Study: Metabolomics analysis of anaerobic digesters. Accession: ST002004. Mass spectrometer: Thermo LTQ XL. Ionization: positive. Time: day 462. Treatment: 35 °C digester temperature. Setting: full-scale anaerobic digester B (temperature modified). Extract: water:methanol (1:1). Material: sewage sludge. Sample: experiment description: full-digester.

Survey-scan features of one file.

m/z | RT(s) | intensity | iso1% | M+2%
496.420 | 29 | 9.3e3 | - | -
649.527 | 29 | 8.1e3 | - | -
468.388 | 30 | 1.3e4 | - | -
59.060 | 31 | 2.8e5 | 1 | -
88.075 | 31 | 2.5e5 | - | -
123.092 | 31 | 1.4e4 | - | -
152.959 | 32 | 1.6e4 | - | -
166.974 | 32 | 1.4e4 | - | -
60.044 | 33 | 3.9e5 | - | -
427.377 | 33 | 4.8e4 | 27 | 61
310.241 | 33 | 1.6e4 | - | -
296.225 | 33 | 9.5e3 | - | -
391.284 | 33 | 9.3e3 | - | -
536.436 | 34 | 7.5e4 | 37 | 7
270.279 | 34 | 6.8e4 | - | -
385.346 | 34 | 1.9e4 | - | -
512.414 | 34 | 1.0e4 | - | -
333.300 | 36 | 1.5e5 | 16 | -
264.159 | 36 | 7.8e4 | 14 | -
361.331 | 36 | 4.2e4 | - | -
242.143 | 36 | 4.2e4 | - | -
568.426 | 36 | 2.9e4 | 40 | -
267.172 | 36 | 2.8e4 | - | -
378.358 | 36 | 2.4e4 | - | -
399.251 | 36 | 2.1e4 | - | -
375.347 | 36 | 1.5e4 | - | -
372.274 | 36 | 1.4e4 | - | -
277.128 | 36 | 8.9e3 | - | -
391.341 | 37 | 4.2e4 | 27 | -
312.159 | 37 | 3.5e4 | 21 | -
566.549 | 37 | 3.1e4 | 44 | -
338.342 | 37 | 2.2e4 | - | -
275.185 | 37 | 1.7e4 | - | -
151.096 | 37 | 1.7e4 | - | -
405.357 | 37 | 1.5e4 | - | -
371.256 | 37 | 1.2e4 | - | -
306.300 | 37 | 1.1e4 | - | -
289.273 | 37 | 9.4e3 | - | -
392.373 | 37 | 7.5e3 | - | -
350.326 | 37 | 9.5e4 | 18 | 8
